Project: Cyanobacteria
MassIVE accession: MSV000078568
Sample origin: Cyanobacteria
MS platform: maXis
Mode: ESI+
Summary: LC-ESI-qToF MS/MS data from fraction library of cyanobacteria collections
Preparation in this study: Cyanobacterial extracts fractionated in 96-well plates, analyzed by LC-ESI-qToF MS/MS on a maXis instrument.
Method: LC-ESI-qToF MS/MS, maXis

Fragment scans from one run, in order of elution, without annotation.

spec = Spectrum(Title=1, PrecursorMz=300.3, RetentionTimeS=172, m_z=[77.5,140.1,159.0,163.0,170.1,171.1,204.1,207.7,209.1,212.1,212.5,223.0,223.9,224.1,240.3,241.0,245.1,259.0,259.1,261.2,263.7,264.7,269.1,275.2,294.0,298.1,300.1,300.3], rel=[4,15,3,3,3,4,4,3,6,4,4,3,4,3,3,9,3,3,3,3,4,4,3,3,3,5,4,100])

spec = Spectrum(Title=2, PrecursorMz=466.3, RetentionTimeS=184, m_z=[213.2,227.1,319.2,337.3,338.3,412.3,413.3,430.3,431.3,448.3,449.3,466.3], rel=[5,6,8,18,7,100,34,56,17,19,6,13])

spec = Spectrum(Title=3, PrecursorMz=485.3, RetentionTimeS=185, m_z=[155.0,160.0,181.1,224.2,320.4,322.9,337.3,362.9,366.3,377.0,390.9,407.6,412.3,413.3,413.3,414.3,418.4,430.2,430.3,448.3,452.3,454.0,466.3,467.3,467.4,470.3,476.3,485.3], rel=[29,25,32,27,25,26,53,28,24,26,25,27,59,100,29,49,25,35,44,31,25,28,55,29,24,42,31,29])

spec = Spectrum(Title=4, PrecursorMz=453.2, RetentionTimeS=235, m_z=[250.9,265.0,274.8,278.8,310.2,356.9,367.8,370.9,378.4,386.8,388.4,439.5,443.9,453.2], rel=[5,5,5,4,6,4,4,6,6,5,5,5,6,100])

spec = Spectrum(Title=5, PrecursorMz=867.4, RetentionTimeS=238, m_z=[453.2,454.2,455.2,456.2], rel=[100,35,17,4])

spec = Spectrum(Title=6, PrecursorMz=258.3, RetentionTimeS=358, m_z=[120.1,123.1,125.0,135.1,144.1,149.1,175.1,177.1,179.0,180.0,193.1,198.0,198.1,207.2,210.9,213.0,215.0,218.9,228.6,232.9,237.0,238.2,240.3,254.9,256.3,256.3,258.3,258.6], rel=[9,9,8,8,7,10,8,11,6,8,10,8,9,8,10,12,8,7,11,8,6,10,8,10,14,25,100,8])

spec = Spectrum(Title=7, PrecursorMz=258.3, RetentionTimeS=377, m_z=[109.0,123.1,152.1,153.9,161.1,177.0,192.1,195.0,199.0,199.1,207.2,219.0,241.3,256.3,258.3], rel=[7,7,7,6,6,6,6,6,6,6,6,8,6,29,100])

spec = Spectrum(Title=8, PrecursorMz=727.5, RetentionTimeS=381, m_z=[108.0,155.1,200.1,207.2,227.0,232.1,362.9,520.8,553.0,595.8,597.8,602.8,616.7,621.9,630.8,641.3,679.4,681.0,686.4,727.5], rel=[6,6,5,7,5,6,5,5,5,5,6,4,5,6,5,4,5,6,6,100])

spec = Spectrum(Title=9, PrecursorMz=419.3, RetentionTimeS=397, m_z=[150.0,156.1,162.0,171.1,187.1,200.1,220.9,240.9,292.1,294.1,300.9,312.9,319.2,333.2,342.9,375.8,387.2,390.8,395.9,402.0,415.2,416.3,416.4,419.2,419.3,419.5], rel=[3,2,3,3,3,3,3,2,2,3,2,3,3,2,2,2,2,3,3,3,3,2,3,23,100,2])

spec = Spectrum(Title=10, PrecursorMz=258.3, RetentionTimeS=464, m_z=[75.0,96.5,109.1,121.1,133.1,152.1,172.9,179.0,189.0,189.2,203.1,214.9,221.4,255.0,256.3,258.3], rel=[5,5,5,5,5,6,7,7,6,12,5,6,5,5,6,100])

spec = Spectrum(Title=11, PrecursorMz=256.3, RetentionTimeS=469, m_z=[55.0,70.6,79.1,102.1,113.1,121.0,123.1,125.1,127.2,135.1,135.1,141.1,147.1,149.1,158.2,159.1,165.1,167.7,172.9,179.1,185.4,189.0,207.2,216.1,218.6,224.2,233.2,256.3], rel=[4,3,3,3,4,3,4,5,3,3,5,4,4,3,5,3,4,4,3,4,3,3,3,3,6,4,4,100])

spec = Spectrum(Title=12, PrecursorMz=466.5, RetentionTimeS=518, m_z=[168.1,235.1,242.3,262.9,288.9,356.3,430.8,462.8,463.2,463.3,466.5], rel=[11,12,8,8,8,11,10,8,8,9,100])

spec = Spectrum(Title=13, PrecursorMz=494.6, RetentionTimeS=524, m_z=[141.2,223.4,225.9,227.0,227.0,229.3,243.3,251.9,283.2,288.9,290.9,356.9,381.3,384.1,419.3,424.9,446.9,460.3,492.5,494.5,494.6], rel=[8,5,7,22,6,5,6,6,9,11,7,6,9,8,6,4,7,5,6,4,100])

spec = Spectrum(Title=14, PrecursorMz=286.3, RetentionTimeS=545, m_z=[45.7,113.1,155.3,156.0,172.2,173.2,220.9,226.5,228.1,232.3,250.3,268.3,269.0,282.0,282.6,284.3,284.3,284.3,286.2,286.3], rel=[3,3,4,4,3,3,4,3,3,3,4,3,3,3,5,3,57,4,4,100])

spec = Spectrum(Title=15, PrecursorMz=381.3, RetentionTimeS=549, m_z=[59.0,109.1,147.9,149.7,159.0,209.0,241.7,264.1,271.6,295.2,331.8,350.8,364.3,379.3,379.8,381.1,381.3], rel=[3,4,3,3,3,4,4,3,3,3,3,4,3,3,3,2,100])

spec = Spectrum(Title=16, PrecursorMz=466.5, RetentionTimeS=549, m_z=[243.3,382.3,392.2,405.4,446.2,449.3,466.5,466.7], rel=[7,7,6,6,9,7,100,7])

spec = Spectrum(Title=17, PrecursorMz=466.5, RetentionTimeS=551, m_z=[267.1,271.3,366.9,410.8,436.3,464.8,466.5,466.6,466.8], rel=[6,6,6,8,7,9,100,6,10])

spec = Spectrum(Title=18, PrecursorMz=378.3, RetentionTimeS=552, m_z=[201.0,226.9,242.9,243.9,262.1,279.2,308.9,317.2,378.3,378.4], rel=[36,48,37,39,55,56,45,40,100,35])

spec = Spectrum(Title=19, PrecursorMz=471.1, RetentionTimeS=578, m_z=[116.1,118.0,172.1,174.1,201.0,227.0,242.3,259.3,268.0,273.4,278.4,286.0,287.0,302.0,333.3,339.9,388.2,395.2,411.2,465.1,467.5,468.5,469.3,469.4,471.1,471.3,471.4], rel=[14,8,19,7,15,6,6,7,6,6,8,7,9,7,8,7,6,8,7,9,6,16,4,5,100,13,5])

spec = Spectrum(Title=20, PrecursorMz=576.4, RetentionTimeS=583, m_z=[122.6,141.0,159.0,161.2,227.0,238.9,252.9,276.1,303.2,306.9,346.8,348.9,362.9,370.9,442.9,464.1,466.8,536.0,573.4,573.9,574.2,574.4,574.4,576.3,576.4], rel=[9,7,9,6,7,7,7,7,6,7,9,10,7,7,7,7,7,7,7,8,8,5,13,16,100])

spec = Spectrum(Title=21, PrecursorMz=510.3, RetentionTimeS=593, m_z=[133.1,188.1,227.0,263.1,271.3,276.9,306.9,307.0,359.4,374.9,432.9,442.9,445.0,465.3,466.3,469.1,473.1,475.3,486.3,488.3,489.8,499.9,507.6,508.2,508.6,510.3,510.5,510.6], rel=[8,9,19,9,8,10,8,8,8,8,8,8,8,10,8,8,8,8,11,8,8,8,8,8,40,100,5,8])

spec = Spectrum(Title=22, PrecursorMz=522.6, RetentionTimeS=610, m_z=[166.1,184.9,214.0,227.0,252.9,257.9,270.3,271.3,320.9,337.9,386.9,389.8,451.3,456.8,474.3,476.8,502.4,520.6,522.6], rel=[7,13,5,6,6,7,6,6,6,5,7,4,6,7,6,6,7,6,100])

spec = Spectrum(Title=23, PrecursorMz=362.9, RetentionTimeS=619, m_z=[159.0,227.0,228.0,286.3,360.3,361.1,361.2,363.2], rel=[53,100,5,5,5,5,5,7])

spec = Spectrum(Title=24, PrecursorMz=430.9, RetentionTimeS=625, m_z=[159.0,160.0,161.0,184.9,226.7,226.9,227.9,252.9,288.1,294.9,308.2,320.9,344.3,362.9,396.7,428.7,430.8], rel=[22,10,6,7,6,100,12,7,7,7,6,5,6,13,7,6,7])

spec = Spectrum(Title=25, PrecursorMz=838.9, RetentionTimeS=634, m_z=[107.0,155.8,159.0,226.9,228.0,294.9,297.0,317.3,319.2,362.9,363.9,430.9,432.9,498.9,509.3,566.9,567.9,568.9,634.9,635.9,637.8,702.9,756.4,760.7,770.9,772.7,838.6,838.8], rel=[6,8,14,100,12,6,8,7,6,10,6,10,7,13,6,15,9,6,15,7,6,13,5,7,5,7,8,5])

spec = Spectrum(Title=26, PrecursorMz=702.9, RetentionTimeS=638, m_z=[116.8,131.3,146.1,159.0,177.0,226.7,226.9,239.9,362.9,363.3,398.8,430.9,431.9,438.2,446.9,449.2,488.9,494.9,498.9,500.9,507.1,538.8,566.9,620.4,634.5,671.0,683.4,700.8], rel=[8,13,8,17,9,8,100,8,44,18,8,52,8,9,8,9,9,8,15,8,8,10,18,9,9,9,10,8])

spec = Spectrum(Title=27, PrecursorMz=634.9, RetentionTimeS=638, m_z=[117.3,159.0,195.6,226.9,228.0,277.2,293.1,294.9,362.9,363.9,415.9,430.9,431.9,467.6,471.9,496.9,498.9,499.0,540.6,566.9,569.4,574.5,620.8,631.5,632.4], rel=[11,37,10,53,13,9,9,14,100,7,10,34,9,11,8,7,23,9,8,9,11,7,7,6,6])

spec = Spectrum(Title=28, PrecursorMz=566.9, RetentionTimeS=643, m_z=[91.0,129.2,159.0,180.2,184.9,227.0,247.9,284.3,285.2,294.9,295.9,298.9,361.2,362.9,362.9,363.9,430.9,431.9,452.9,456.8,498.9,518.5,526.3,532.9,533.8,563.6,564.6,565.1], rel=[8,6,26,6,5,100,6,5,7,9,5,5,6,5,44,8,42,9,6,5,9,6,5,6,8,6,5,5])

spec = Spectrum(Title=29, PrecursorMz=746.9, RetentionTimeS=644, m_z=[201.0,227.0,447.9,693.4,709.4,710.4,711.4,746.8,746.9], rel=[5,15,5,8,100,30,13,7,4])

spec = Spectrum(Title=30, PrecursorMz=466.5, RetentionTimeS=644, m_z=[159.0,161.0,226.9,252.9,266.0,270.3,312.8,335.8,336.9,352.8,352.9,354.3,362.9,388.8,402.8,416.5,424.5,466.3,466.5], rel=[3,5,14,5,5,4,6,5,4,4,4,5,9,4,4,4,6,5,100])

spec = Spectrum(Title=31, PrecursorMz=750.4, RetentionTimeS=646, m_z=[227.0,693.3,709.4,710.4,711.4,712.4,713.4,747.8], rel=[12,8,100,60,56,25,5,8])

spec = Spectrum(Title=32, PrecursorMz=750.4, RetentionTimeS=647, m_z=[494.6,693.3,709.4,710.4,711.4,712.4,713.4], rel=[6,7,100,46,48,23,6])

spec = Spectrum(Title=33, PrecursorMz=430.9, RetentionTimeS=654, m_z=[159.0,224.9,227.0,227.1,228.0,294.9,320.9,362.9,388.4,429.3,431.3], rel=[22,4,100,4,5,7,4,10,10,7,6])

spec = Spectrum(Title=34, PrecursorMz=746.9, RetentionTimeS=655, m_z=[709.4,710.4,711.4], rel=[100,37,21])

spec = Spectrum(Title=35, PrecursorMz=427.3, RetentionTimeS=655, m_z=[159.0,226.9,294.9,349.3,385.2,394.7,395.9,424.5,424.8,425.3,425.5,427.3], rel=[7,100,7,9,7,7,8,7,14,5,7,12])

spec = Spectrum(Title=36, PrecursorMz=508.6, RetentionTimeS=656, m_z=[159.0,171.1,184.9,227.0,239.1,284.3,284.3,293.0,306.9,318.8,362.9,371.2,389.9,392.8,439.2,441.3,452.2,471.8,474.3,498.9,506.5,506.6,508.4,508.6], rel=[7,6,4,17,6,8,10,9,6,6,7,8,6,6,7,6,6,7,6,6,6,5,6,100])

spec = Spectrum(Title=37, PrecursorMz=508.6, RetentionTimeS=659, m_z=[226.9,228.2,254.3,270.3,282.9,294.9,306.9,315.2,355.7,371.2,373.2,400.8,439.1,441.1,441.3,442.3,453.8,476.8,483.2,489.8,492.5,493.6,505.3,506.3,506.6,508.3,508.6], rel=[22,7,5,4,6,6,6,5,6,6,6,5,4,5,17,7,9,8,6,4,6,4,7,6,7,8,100])

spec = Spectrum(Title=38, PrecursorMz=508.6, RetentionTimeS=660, m_z=[135.0,158.1,161.1,256.3,256.3,284.3,302.2,306.9,320.2,330.9,337.8,347.2,350.4,362.9,367.2,414.3,437.5,439.2,439.3,441.3,456.8,464.5,473.8,506.4,508.4,508.6,508.6,508.8], rel=[6,6,5,5,7,6,6,13,8,5,7,5,7,5,5,5,5,5,6,14,5,5,5,6,5,100,6,8])

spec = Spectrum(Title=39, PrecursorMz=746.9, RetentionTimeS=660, m_z=[693.3,709.4,710.4,711.4], rel=[8,100,32,13])

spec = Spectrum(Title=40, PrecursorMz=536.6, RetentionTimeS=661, m_z=[159.0,164.9,243.9,257.3,263.1,282.3,285.3,301.2,335.0,366.7,377.0,431.9,438.5,441.3,453.8,461.3,466.3,478.6,482.5,489.8,499.3,503.8,533.5,533.8,534.5,534.6,534.8,536.6], rel=[12,8,7,8,11,8,7,8,7,7,7,9,8,15,10,7,8,9,12,11,7,8,7,9,10,10,8,100])

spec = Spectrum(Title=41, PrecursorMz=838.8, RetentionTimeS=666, m_z=[52.8,159.0,226.9,294.9,305.2,362.9,363.8,398.1,430.9,442.3,498.9,566.9,567.8,567.9,568.9,585.4,634.9,635.0,635.9,700.8,702.9,703.8,703.9,709.4,758.4,763.7,770.9,799.3], rel=[8,27,100,17,6,21,7,7,22,6,16,43,6,7,8,7,27,8,10,6,48,11,8,6,7,7,12,6])

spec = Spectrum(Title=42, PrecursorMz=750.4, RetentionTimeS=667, m_z=[709.4,710.4,711.4,712.4], rel=[100,50,46,18])

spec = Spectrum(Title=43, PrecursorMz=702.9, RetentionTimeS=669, m_z=[91.0,113.0,123.3,159.0,226.9,228.0,289.1,294.9,301.2,345.2,346.2,346.8,362.1,362.9,397.1,397.1,401.2,404.1,430.9,431.9,432.9,441.3,498.9,499.9,566.9,570.9,670.0,700.5], rel=[6,8,7,22,100,12,11,8,7,8,6,8,8,23,7,6,7,6,59,11,9,6,24,6,26,6,7,6])

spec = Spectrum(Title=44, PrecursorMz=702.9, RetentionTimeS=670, m_z=[130.0,159.0,169.2,224.8,227.0,228.0,289.1,290.1,324.2,345.2,346.2,348.1,350.2,361.1,362.9,430.9,431.9,432.9,494.6,498.9,499.9,532.7,566.9,634.5,665.4,687.4,700.2,702.9], rel=[5,38,7,5,100,8,11,5,5,14,5,5,5,13,33,72,11,8,6,26,5,5,34,5,5,5,5,6])

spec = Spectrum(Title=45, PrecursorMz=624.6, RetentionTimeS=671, m_z=[159.0,160.0,216.9,218.9,227.0,284.8,340.4,352.8,352.9,354.9,362.9,420.8,420.9,422.9,488.8,488.9,516.5,556.8,559.5,592.9,621.4,621.5,621.9,622.5,622.6,622.7,624.5,624.6], rel=[14,10,9,7,58,8,9,14,18,8,44,11,29,10,21,11,7,10,9,8,13,9,9,7,16,23,7,100])

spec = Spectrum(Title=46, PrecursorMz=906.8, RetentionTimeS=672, m_z=[133.0,173.0,226.9,227.0,240.2,243.9,293.0,294.9,362.9,430.9,432.9,498.9,519.2,566.9,567.9,569.4,634.9,635.9,636.9,702.9,703.9,770.8,771.9,839.8,902.1,904.6,906.8,906.8], rel=[14,11,100,13,12,8,8,14,42,19,8,9,9,12,10,9,27,9,9,21,10,25,11,9,9,12,8,8])

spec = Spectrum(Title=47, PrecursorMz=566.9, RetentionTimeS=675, m_z=[131.9,159.0,162.9,226.9,228.0,253.9,254.3,282.3,283.3,294.9,362.9,363.0,363.9,430.9,431.0,431.9,498.9,513.3,520.6,530.8,534.8,563.9,564.6,564.6,564.6,566.6,566.6,566.9], rel=[7,48,8,99,9,7,7,7,7,19,100,6,11,41,7,11,8,6,11,7,7,7,6,10,13,11,9,7])

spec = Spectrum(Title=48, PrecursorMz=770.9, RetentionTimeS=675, m_z=[54.9,147.1,157.0,159.0,174.1,226.9,227.0,281.6,345.2,353.3,362.9,417.0,430.0,430.9,442.9,467.1,473.1,474.1,498.9,566.9,567.9,575.5,634.9,635.0,635.7,635.9,641.2,702.8], rel=[7,15,6,14,6,100,6,6,6,7,20,12,7,28,6,6,11,14,27,25,6,7,14,7,9,6,6,9])

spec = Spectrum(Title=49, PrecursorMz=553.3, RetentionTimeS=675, m_z=[122.1,135.0,137.7,184.9,226.9,235.0,268.3,284.1,301.2,308.3,353.1,419.6,441.2,444.3,490.5,497.3,497.4,498.3,499.3,533.2,538.3,550.5,550.5,550.6,551.5], rel=[6,6,5,6,6,5,6,5,6,5,5,6,21,7,6,100,5,28,8,5,5,6,4,11,5])

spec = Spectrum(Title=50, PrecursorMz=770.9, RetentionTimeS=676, m_z=[108.1,135.1,159.0,177.1,226.9,227.0,228.0,229.0,346.1,362.9,417.0,420.8,430.9,432.9,439.3,473.1,498.9,515.9,566.9,613.5,634.9,702.1,702.9,712.9,767.5,768.9,770.6,770.9], rel=[11,12,13,7,100,8,18,8,9,18,14,9,33,8,8,10,34,10,30,7,16,9,11,8,7,7,7,9])

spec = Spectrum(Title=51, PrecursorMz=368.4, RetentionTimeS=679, m_z=[144.4,188.9,191.9,280.3,282.3,283.3,298.3,299.3,301.2,301.2,308.3,309.4,310.3,326.3,327.3,327.4,366.3,368.3,368.4], rel=[9,8,10,7,49,15,7,8,23,6,13,9,9,47,27,12,8,9,100])
